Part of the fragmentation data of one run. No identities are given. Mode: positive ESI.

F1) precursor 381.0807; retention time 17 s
112.0897 / 12
114.0649 / 11
125.0223 / 15
146.0499 / 15
160.0268 / 13
182.0299 / 17
185.9552 / 10
186.0080 / 10
187.0028 / 10
192.0576 / 13
198.0632 / 18
220.1004 / 16
222.0264 / 15
230.0992 / 30
233.0492 / 20
249.0476 / 15
262.0993 / 13
297.1407 / 9
377.2505 / 9
379.0699 / 10
379.1183 / 141
381.0795 / 999

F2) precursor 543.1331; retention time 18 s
201.9379 / 19
216.9504 / 9
296.0619 / 12
365.1068 / 88
379.1215 / 21
381.0756 / 16
541.1022 / 11
541.1743 / 217
543.1335 / 999

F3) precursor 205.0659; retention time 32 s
85.0256 / 115
102.0380 / 999
120.0456 / 115
127.0134 / 151
132.0104 / 105
144.0085 / 115
144.9675 / 141
188.0317 / 100
188.0788 / 115
189.9453 / 55

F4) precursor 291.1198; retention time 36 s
87.0297 / 47
116.0655 / 71
130.0476 / 46
132.1041 / 93
138.0562 / 62
145.0484 / 51
159.0294 / 336
161.0698 / 81
162.0760 / 259
166.0827 / 76
168.0748 / 62
170.1149 / 59
194.1235 / 62
212.1268 / 63
228.0866 / 84
230.1406 / 345
248.1036 / 54
258.1383 / 301
272.0568 / 46
274.0847 / 60
276.1463 / 999
291.1205 / 81

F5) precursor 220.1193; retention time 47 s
87.0796 / 71
90.0561 / 160
95.0490 / 68
113.0621 / 63
116.0547 / 297
132.1018 / 45
152.9344 / 47
157.9804 / 53
173.1268 / 58
174.9170 / 50
184.1005 / 103
188.0351 / 63
201.1207 / 55
202.0623 / 79
202.1035 / 45
203.0567 / 55
203.0843 / 53
207.0688 / 58
216.9840 / 42
220.1203 / 999

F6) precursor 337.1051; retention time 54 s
130.0863 / 97
148.0662 / 134
155.0779 / 49
158.0099 / 118
162.9063 / 82
195.0170 / 55
200.0794 / 42
203.9971 / 76
246.0697 / 100
257.0280 / 67
261.0564 / 58
273.9037 / 134
292.0819 / 100
319.2784 / 94
335.0880 / 49
337.1041 / 999

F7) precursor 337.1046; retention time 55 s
112.0518 / 110
113.0556 / 68
120.0816 / 76
143.0809 / 29
160.9936 / 47
162.0714 / 71
168.9219 / 42
174.0583 / 50
212.1393 / 42
217.0431 / 47
217.0765 / 76
221.0310 / 63
225.0897 / 55
231.0918 / 68
248.0529 / 113
263.9877 / 73
282.0421 / 42
337.1025 / 999

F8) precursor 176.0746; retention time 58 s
87.0250 / 219
88.0280 / 71
104.9971 / 109
114.9755 / 109
133.9259 / 78
159.0477 / 543
159.0954 / 74
164.9809 / 64
176.0760 / 999

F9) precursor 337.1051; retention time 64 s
113.0367 / 217
128.9827 / 99
136.9303 / 66
159.1180 / 122
177.0996 / 90
209.0362 / 113
215.0337 / 94
233.0264 / 94
249.9882 / 66
251.1422 / 52
258.9190 / 118
302.9282 / 137
312.9482 / 113
321.1399 / 99
330.9822 / 160
335.1521 / 85
337.1042 / 999

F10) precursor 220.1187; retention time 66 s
90.0565 / 166
116.0290 / 92
124.0797 / 68
132.1070 / 50
141.0339 / 31
142.0848 / 28
146.0234 / 50
168.0275 / 29
174.1086 / 46
182.0215 / 44
184.1046 / 118
185.1093 / 59
189.0287 / 44
189.1189 / 55
200.0357 / 29
201.0538 / 50
202.1075 / 153
220.1202 / 999

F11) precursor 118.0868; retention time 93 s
96.9926 / 60
118.0863 / 999

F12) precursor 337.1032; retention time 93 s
85.0676 / 131
155.0226 / 67
175.1528 / 76
186.1216 / 72
189.0849 / 51
206.0488 / 76
207.1033 / 72
221.0377 / 114
233.0593 / 67
239.1495 / 93
279.1399 / 97
290.1515 / 67
300.0136 / 72
303.0448 / 89
322.0986 / 118
335.1882 / 97
337.1043 / 999

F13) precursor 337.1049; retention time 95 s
97.0286 / 99
132.0489 / 60
140.0135 / 73
152.0614 / 73
156.0616 / 70
195.0434 / 111
232.1432 / 64
239.0066 / 70
243.0261 / 95
244.9516 / 76
268.0700 / 140
279.0544 / 83
289.9971 / 54
319.2923 / 64
335.0214 / 67
335.1188 / 67
337.1022 / 999

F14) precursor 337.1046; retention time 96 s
113.0496 / 51
127.0870 / 63
140.0643 / 71
146.0331 / 66
152.0565 / 88
178.0114 / 49
196.1016 / 61
203.0449 / 41
234.9581 / 39
239.0411 / 129
260.9528 / 68
290.9856 / 46
293.6872 / 117
298.9694 / 44
334.7084 / 78
335.2886 / 63
337.1049 / 999

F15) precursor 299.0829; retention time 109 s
107.0581 / 88
113.0641 / 134
119.0343 / 76
136.0342 / 126
136.0611 / 999
137.0633 / 201
164.9833 / 71
175.0416 / 122
183.1385 / 101
186.0872 / 84
187.1086 / 88
209.0293 / 84
220.1113 / 71
225.0269 / 109
255.0594 / 101
257.2534 / 139
258.0110 / 97
263.8946 / 109
276.9836 / 92
290.1577 / 155
297.1456 / 118
299.0793 / 210

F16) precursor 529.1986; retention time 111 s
136.0596 / 139
165.0005 / 114
165.0763 / 124
183.0945 / 114
202.0866 / 143
229.0987 / 400
240.0834 / 129
250.0889 / 153
296.9524 / 124
328.1200 / 168
331.1219 / 173
350.1464 / 213
351.1140 / 139
399.1266 / 148
419.9791 / 143
437.1522 / 129
465.2164 / 198
503.9463 / 139
511.1926 / 999
522.9487 / 119
527.1011 / 163
529.1995 / 381

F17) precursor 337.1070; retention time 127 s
120.0786 / 47
145.0151 / 62
146.9717 / 62
178.0994 / 56
210.9133 / 56
211.0155 / 83
221.7958 / 101
239.0443 / 74
242.9529 / 62
256.0742 / 41
263.0142 / 71
281.1126 / 92
320.0815 / 59
335.1151 / 92
335.3009 / 104
337.1027 / 999

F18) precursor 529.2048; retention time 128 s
98.0345 / 100
188.0720 / 260
229.0983 / 999
230.1217 / 111
231.0070 / 128
232.8968 / 121
238.0118 / 103
276.1225 / 335
278.0349 / 111
286.9367 / 125
298.9600 / 100
375.9669 / 125
401.8852 / 118
440.1804 / 96
470.6865 / 100
510.5881 / 103
511.2051 / 421
512.2120 / 207
513.1813 / 121
527.1462 / 128
527.2473 / 107
529.2083 / 335

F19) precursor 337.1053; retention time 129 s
122.0250 / 88
130.9990 / 62
159.1042 / 62
189.0716 / 111
207.9895 / 82
227.1423 / 65
245.9624 / 69
253.0406 / 36
257.9362 / 56
259.0751 / 95
259.2916 / 79
267.9727 / 102
302.9904 / 52
320.0837 / 141
335.1415 / 62
337.1071 / 999

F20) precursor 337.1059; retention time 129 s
130.9562 / 51
166.9587 / 41
167.0273 / 36
173.0189 / 43
193.0973 / 41
199.1267 / 43
211.9870 / 34
228.0808 / 36
238.0464 / 51
245.0394 / 38
251.0202 / 68
263.0061 / 181
272.0902 / 70
283.0130 / 115
299.0393 / 41
299.3253 / 49
305.6803 / 53
317.1147 / 47
321.9610 / 47
322.0732 / 49
331.2250 / 43
337.1061 / 999

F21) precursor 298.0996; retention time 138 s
87.0985 / 55
120.0438 / 57
132.1004 / 53
136.0621 / 999
137.0449 / 53
137.0691 / 47
157.0441 / 83
163.0421 / 195
164.0695 / 53
164.0930 / 41
175.0422 / 89
177.0313 / 63
178.0156 / 63
187.1077 / 116
205.0013 / 49
208.0649 / 75
231.0809 / 45
231.1065 / 99
239.0459 / 59
249.0126 / 63
257.9058 / 73
298.0979 / 519

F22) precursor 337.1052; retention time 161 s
171.1246 / 77
221.0288 / 75
223.0779 / 62
223.9657 / 60
247.0393 / 80
263.0099 / 42
268.9762 / 77
291.1078 / 65
302.0683 / 50
303.8909 / 70
335.1648 / 100
337.1081 / 999

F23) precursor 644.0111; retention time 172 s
115.0399 / 107
242.0376 / 69
250.1380 / 111
340.0486 / 92
368.0431 / 111
386.9220 / 115
392.9599 / 107
408.0463 / 149
432.0121 / 73
437.3883 / 96
490.3582 / 88
494.9905 / 157
502.0165 / 80
520.0791 / 100
525.9028 / 73
526.5074 / 65
551.0956 / 165
551.9374 / 80
583.7331 / 92
602.0736 / 84
635.1365 / 92
644.0055 / 999

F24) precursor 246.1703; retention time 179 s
85.0264 / 205
117.0564 / 57
130.0613 / 100
144.0999 / 59
147.1201 / 72
164.0474 / 59
170.9852 / 63
171.9124 / 61
179.0153 / 59
185.9698 / 44
187.0971 / 118
199.0157 / 35
203.0738 / 57
216.9635 / 37
246.1721 / 999

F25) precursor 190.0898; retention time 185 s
75.0435 / 88
101.0459 / 205
123.9624 / 95
133.0636 / 88
144.0449 / 78
144.0861 / 60
148.9493 / 81
162.0452 / 120
173.0623 / 148
180.9822 / 85
190.0918 / 999

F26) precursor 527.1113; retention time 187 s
130.0531 / 116
131.0473 / 137
136.0619 / 230
177.0307 / 111
204.0316 / 137
220.0289 / 303
222.0426 / 173
231.0466 / 102
233.9892 / 90
248.0831 / 99
252.0082 / 121
295.0408 / 102
296.0401 / 88
398.0230 / 88
398.0709 / 317
399.0709 / 163
452.0876 / 135
453.0848 / 90
487.1743 / 85
501.2692 / 107
524.0619 / 111
527.1116 / 999

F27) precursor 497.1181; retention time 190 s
136.0623 / 999
137.0608 / 120
175.0542 / 107
177.0325 / 94
178.0734 / 110
185.0424 / 162
200.0757 / 110
261.1158 / 112
282.0232 / 104
295.0954 / 136
328.0771 / 107
348.0721 / 216
404.8668 / 97
427.9976 / 112
428.0388 / 722
429.0385 / 133
437.1477 / 136
439.8982 / 128
464.1320 / 128
467.3783 / 112
481.2542 / 91
497.1239 / 741

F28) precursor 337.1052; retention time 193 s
86.0951 / 235
129.1032 / 197
159.0706 / 216
187.1083 / 130
216.1332 / 149
221.1415 / 159
225.1501 / 130
228.1466 / 135
235.8039 / 154
255.0044 / 168
280.9952 / 130
298.1741 / 202
302.1183 / 207
312.9319 / 159
313.1490 / 168
321.2292 / 259
322.1214 / 144
331.2065 / 144
331.6620 / 144
333.2027 / 163
335.1373 / 154
337.1017 / 999

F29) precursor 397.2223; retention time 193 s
84.0776 / 458
86.0961 / 716
129.1015 / 466
130.0916 / 308
174.0918 / 308
185.1659 / 799
213.1553 / 366
241.0878 / 350
269.2006 / 308
281.1241 / 300
284.0918 / 358
285.1525 / 300
311.0367 / 300
312.0773 / 283
313.1449 / 325
321.6594 / 325
328.1960 / 333
373.9631 / 300
376.9243 / 308
390.1634 / 408
391.2153 / 649
397.2198 / 999

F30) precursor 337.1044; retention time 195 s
84.0814 / 127
97.0257 / 113
113.0676 / 113
116.0538 / 145
117.0676 / 145
134.9591 / 145
147.0279 / 154
180.0654 / 131
192.0238 / 136
197.1298 / 154
207.0020 / 127
215.0919 / 158
254.9927 / 127
273.1414 / 131
281.1402 / 122
291.6868 / 131
319.9552 / 199
328.1950 / 235
330.8381 / 149
335.1069 / 127
335.1404 / 118
337.1085 / 999

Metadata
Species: Mus musculus
Acquired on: maXis
Treatment: poly I:C, no Streptococcus
Material: fetal liver
Data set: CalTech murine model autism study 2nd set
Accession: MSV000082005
